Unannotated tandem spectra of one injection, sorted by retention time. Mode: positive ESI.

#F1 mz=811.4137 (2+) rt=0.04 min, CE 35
mass/charge int
737.0342 1000
680.2551 514
736.4240 268
788.5475 223
666.3220 156
1165.5635 154
680.9554 144
722.7754 127
1164.6577 121
1222.5400 83
728.1410 80
1066.5292 77
737.8765 53
802.1258 52
793.4542 52
794.2057 50
1166.5900 47
723.5866 39
1065.6584 34
1221.6582 32
456.2914 26
994.4715 23
439.1346 23
995.4827 22
789.4321 21

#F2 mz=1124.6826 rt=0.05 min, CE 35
mass/charge int
1066.5916 1000
1065.6145 958
1106.6069 242
1105.6531 214
994.5872 79
995.5969 68
1038.6199 39
1096.7181 33
1037.6606 31
1095.5853 28
863.3757 24

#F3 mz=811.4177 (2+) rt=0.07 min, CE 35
mass/charge int
736.6535 1000
680.2010 447
737.4720 274
788.2021 168
1165.5714 150
722.7932 143
1164.5411 138
666.1307 136
680.9695 102
793.5463 96
788.9821 73
1222.6106 62
1166.7084 57
1221.6158 56
1066.5864 50
1065.4227 47
801.6895 45
727.6693 44
723.4748 32
994.4693 32
995.4509 32
667.0219 31
728.5086 29
792.7693 28
794.5148 25
308.2646 22
671.2903 21
438.9631 21
713.9660 20
538.1088 20

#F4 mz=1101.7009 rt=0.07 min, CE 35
mass/charge int
665.2213 1000
647.2460 308
1083.6167 255
1043.4237 235
485.2462 161
607.2517 109
486.2443 75
892.3762 74
891.3735 60
970.3634 57
339.1740 43
504.1277 38
988.3159 37
619.3705 37
1073.5444 34
632.3959 34
598.1399 31
745.2382 29
514.2704 28
357.1084 23
536.1692 21

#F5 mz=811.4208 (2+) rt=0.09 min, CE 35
mass/charge int
736.5795 1000
680.0673 436
1164.5657 145
666.1555 116
722.6585 110
787.8832 106
737.5074 105
788.5699 91
1165.5159 79
793.1440 72
1065.5084 67
1221.5183 65
680.9078 65
1066.4943 41
794.0262 39
801.7385 39
727.6794 38
994.3484 37
1222.5751 36
1166.5583 28
723.5299 25
728.5124 24
308.2238 22
667.0073 21

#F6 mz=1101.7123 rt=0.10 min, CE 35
mass/charge int
665.2209 1000
647.2473 297
1083.6606 286
1043.4934 165
485.2644 156
607.3492 93
486.2969 75
892.3151 65
891.3729 52
339.1761 51
970.4741 47
504.2959 38
598.2419 36
988.4773 33
745.3429 33
1082.9891 29
632.4384 28
514.3582 27
834.3403 27
1073.3787 26
372.2678 26
391.2693 25

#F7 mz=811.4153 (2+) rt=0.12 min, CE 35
mass/charge int
736.6746 1000
680.5598 385
737.4009 228
679.8771 196
788.2239 177
1165.5430 164
666.1091 114
1164.5658 110
793.3652 107
723.0049 101
1222.5907 85
801.9479 66
789.0499 62
722.3521 55
1065.5095 55
728.1550 53
1066.5458 51
1221.5614 50
1166.5625 44
738.0576 43
666.9628 37
994.4398 36
794.5053 29
681.4863 28
995.5300 27
1223.5603 24
1067.6392 21
1359.6261 21
308.2241 20

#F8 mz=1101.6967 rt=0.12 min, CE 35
mass/charge int
665.2442 1000
1083.4769 302
647.3074 224
1043.5208 154
485.3227 145
486.3202 97
607.3142 89
892.4701 61
339.2395 58
891.3749 52
970.4652 49
988.4370 42
514.2018 37
632.3580 33
745.2085 28
598.4333 28
1073.4764 28
504.3882 27
536.2209 26
712.3945 26
834.4438 25
391.2344 22
833.5396 20
372.2017 20

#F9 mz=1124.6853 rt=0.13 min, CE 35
mass/charge int
1066.5803 1000
1065.6453 915
1106.6204 270
1105.6198 209
994.5815 68
995.6565 67
1038.6581 42
1096.6462 42
1037.6505 38
1095.5720 31
863.5541 27
898.5072 21

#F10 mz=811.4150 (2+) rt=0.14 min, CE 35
mass/charge int
736.6785 1000
680.5499 381
737.4398 250
679.8853 200
788.2985 190
1165.6150 153
722.7726 132
1164.5823 126
666.1327 104
793.2490 68
1066.4781 65
1065.5205 60
1166.6290 58
794.1481 58
727.7051 57
1222.5190 55
1221.6411 53
789.0320 53
801.8784 40
994.5740 36
723.5177 34
666.9018 30
308.2577 29
995.4912 25
728.4530 22

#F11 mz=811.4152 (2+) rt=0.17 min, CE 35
mass/charge int
736.6017 1000
680.0980 503
788.1143 196
737.4504 185
722.7537 157
1164.5026 154
681.0154 102
666.5583 90
1165.5546 89
1065.4756 75
793.8196 75
665.8315 73
1221.5520 64
1222.6368 56
727.7775 50
801.7126 49
793.0130 41
1066.5309 38
789.0632 38
1166.6096 33
994.4233 29
439.1745 25
538.1732 23
728.4061 22
308.2035 20

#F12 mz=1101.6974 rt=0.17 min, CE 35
mass/charge int
665.2155 1000
647.2078 298
1083.5179 224
485.2780 144
1043.3794 140
607.2335 82
486.3200 81
339.2715 71
892.3513 62
970.5514 58
891.4384 50
619.3994 41
834.1088 34
504.2323 30
859.5253 30
988.3492 28
391.1958 27
873.3894 24
632.3132 24

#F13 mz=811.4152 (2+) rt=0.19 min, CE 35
mass/charge int
736.7928 1000
680.1594 359
788.4761 292
737.5637 269
1165.4937 154
680.9090 142
722.7948 119
666.2437 100
793.7577 86
1164.5032 61
666.9909 58
1222.5386 55
727.8441 52
1221.5356 49
1166.6066 49
1066.4802 38
1223.6558 37
723.4919 34
995.4932 33
1065.5626 30
801.8997 29
456.2281 26
671.7547 26

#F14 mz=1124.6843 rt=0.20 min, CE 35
mass/charge int
1066.6252 1000
1065.6261 865
1106.6450 235
1105.6292 218
994.5891 72
995.6088 71
1096.5762 41
1038.6455 36
1037.6567 32
1095.6177 31

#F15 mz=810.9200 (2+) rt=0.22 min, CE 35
mass/charge int
736.5430 1000
680.0449 533
788.0667 187
1164.5518 162
722.5585 129
666.0043 122
1165.5942 116
737.3815 116
793.2222 97
1065.5496 76
1221.5380 62
727.5984 44
680.9882 42
994.4549 34
1222.6359 34
728.6054 29
308.2842 27
793.8912 26
1166.6541 22
801.4518 21
1066.4758 21

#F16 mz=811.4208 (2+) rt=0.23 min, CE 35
mass/charge int
736.7088 1000
680.2635 619
737.3731 357
788.3326 185
1165.5671 174
793.6071 159
722.8503 155
681.0601 123
1164.6089 120
666.2825 112
1222.5349 107
788.9456 90
1066.4485 78
802.0801 74
1166.5613 73
1065.4462 49
723.5955 46
995.4976 42
1221.5304 42
728.0489 39
738.0798 37
667.0317 33
789.5794 32
1223.5063 31
994.4421 27
780.3825 27
456.1461 26
794.7299 26
308.2258 24
1359.7861 20
671.1597 20

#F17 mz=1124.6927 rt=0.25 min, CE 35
mass/charge int
1066.6299 1000
1065.7014 831
1106.6199 256
1105.6642 194
995.5947 74
994.5634 67
1096.6371 39
1037.6400 33
1038.6768 32
1095.6436 26
863.5381 20

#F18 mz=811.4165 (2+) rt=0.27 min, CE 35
mass/charge int
737.0404 1000
680.2163 555
736.4124 257
788.4702 225
722.9790 186
666.2831 173
1165.5557 152
681.1021 118
1164.6775 92
1066.5171 86
793.9644 82
1222.5745 70
737.9635 67
1166.4569 66
994.5079 59
793.1352 56
727.7497 49
1221.5957 44
1065.5758 37
802.1096 36
667.1351 35
789.5701 28
1359.2355 27
780.1857 25
538.2126 25
995.5347 23
456.3340 23
1067.5139 22
728.4454 22
308.2173 22
1223.5204 21
555.5034 20

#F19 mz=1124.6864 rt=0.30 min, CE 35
mass/charge int
1066.6134 1000
1065.6208 787
1106.5983 250
1105.6221 176
995.6058 71
994.5955 55
1038.6112 49
1096.6469 43
1095.6517 34
1037.6360 29
1067.5146 24
863.4633 24

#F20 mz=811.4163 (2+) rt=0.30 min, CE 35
mass/charge int
736.5970 1000
680.0743 494
788.1500 180
1164.5592 177
737.5491 156
722.6408 132
1165.5682 111
681.0341 83
666.5555 83
793.2475 81
665.8736 78
1221.5555 76
1065.4645 70
801.7216 63
727.7636 48
1066.4783 47
994.4317 45
1222.5419 42
788.9387 41
1166.5679 30
794.0583 28
995.4771 26
728.5847 26
308.2903 25
723.5115 22

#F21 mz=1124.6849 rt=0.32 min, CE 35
mass/charge int
1066.6025 1000
1065.6516 773
1106.6611 246
1105.6935 199
994.5681 68
995.5723 64
1037.5994 33
1096.6931 29
1038.6432 28
863.4843 26
1095.6580 24

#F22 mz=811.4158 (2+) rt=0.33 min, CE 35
mass/charge int
736.6127 1000
680.0607 416
788.0785 174
1164.4817 144
737.5067 126
722.6774 112
680.9745 81
1065.5229 78
666.5306 73
1165.5703 71
793.1763 68
1221.5387 64
665.8362 62
728.1375 47
994.4008 44
794.0701 41
1066.5907 38
1166.5281 38
788.9122 35
1222.5541 33
802.2166 33
671.5513 27
308.1047 24
995.4379 23

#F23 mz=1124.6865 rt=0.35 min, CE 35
mass/charge int
1066.6429 1000
1065.7441 392
1106.6638 244
1105.8204 81
995.6577 72
1038.6464 35
994.5775 33
1096.6902 29

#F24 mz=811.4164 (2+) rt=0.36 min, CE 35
mass/charge int
736.6655 1000
680.1346 480
737.4861 245
788.2401 165
1164.5444 137
666.0853 136
680.9970 102
1165.5986 101
722.9763 88
793.6212 87
1222.6770 73
1221.6023 70
722.3646 64
1065.4705 56
727.8331 53
1066.5150 50
1166.6080 49
801.9762 39
789.1392 38
308.1112 32
995.4070 28
667.1207 27
994.5822 26

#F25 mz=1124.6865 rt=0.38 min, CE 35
mass/charge int
1066.6295 1000
1065.6698 930
1106.6222 257
1105.6364 222
995.5840 72
994.5748 71
1038.7916 46
1096.6335 42
1095.6326 30
1037.7191 27
863.6112 23
864.4943 20

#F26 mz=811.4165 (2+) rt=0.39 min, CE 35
mass/charge int
737.0242 1000
736.3538 787
680.0895 679
788.1358 255
1164.5587 252
722.6831 210
1165.5476 166
666.6226 124
665.8455 116
680.9006 113
1065.5320 106
801.7297 100
793.1946 97
1221.5886 93
1222.6096 91
1066.5176 90
794.0033 80
727.7684 67
308.2420 55
1166.5135 51
994.3979 51
788.9192 49
995.4584 42
538.3404 41
723.5219 32
1067.5483 29
1223.6339 25
439.2256 22
681.5501 21
802.4865 21

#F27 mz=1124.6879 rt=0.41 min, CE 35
mass/charge int
1066.6292 1000
1065.6724 942
1106.6654 250
1105.6980 220
994.5627 73
995.6101 68
1038.6547 45
1037.7156 35
1096.7054 33
1095.6718 30
863.5237 21
864.5553 20

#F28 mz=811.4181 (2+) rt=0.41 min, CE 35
mass/charge int
736.7233 1000
680.1901 497
737.4764 293
788.2203 191
1165.5352 188
666.2228 138
722.7491 127
1164.5027 105
793.5515 85
680.8879 82
1222.5570 79
788.8758 72
1066.4768 63
727.8973 55
1166.6609 52
1221.4883 46
1065.4647 46
801.8320 39
995.4754 38
723.4139 35
802.4868 34
1067.6223 27
794.4012 26
681.5132 26
538.2914 24
456.3051 23
1223.5408 23
996.4993 23
994.3812 21
308.2770 21
626.2162 20

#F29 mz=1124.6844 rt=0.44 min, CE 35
mass/charge int
1065.7832 1000
1066.6604 954
1105.7827 234
1106.6676 227
994.5886 69
995.6005 68
1038.6786 46
1037.7207 38
1096.7417 34
1095.6720 33
863.4009 26
864.5670 22

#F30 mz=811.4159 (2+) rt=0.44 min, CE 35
mass/charge int
736.7960 1000
680.2357 448
737.5548 242
788.5773 190
1165.5988 158
681.0656 144
666.5511 128
793.5540 116
722.7170 104
723.4871 91
1222.5573 82
1164.5568 76
1066.4871 72
1166.6313 71
728.0928 56
1221.6812 52
1065.4429 46
802.0058 41
665.9075 38
995.3918 30
456.2924 26
667.2621 24
1223.5084 22
794.6918 20

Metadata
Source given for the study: Brassica oleracea var. capitata
Mass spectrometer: LTQ-FT (Thermo Fisher Scientific)
Sample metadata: tissue: leaf; organism: Brassica oleracea var. capitata; cultivar: T-767
Data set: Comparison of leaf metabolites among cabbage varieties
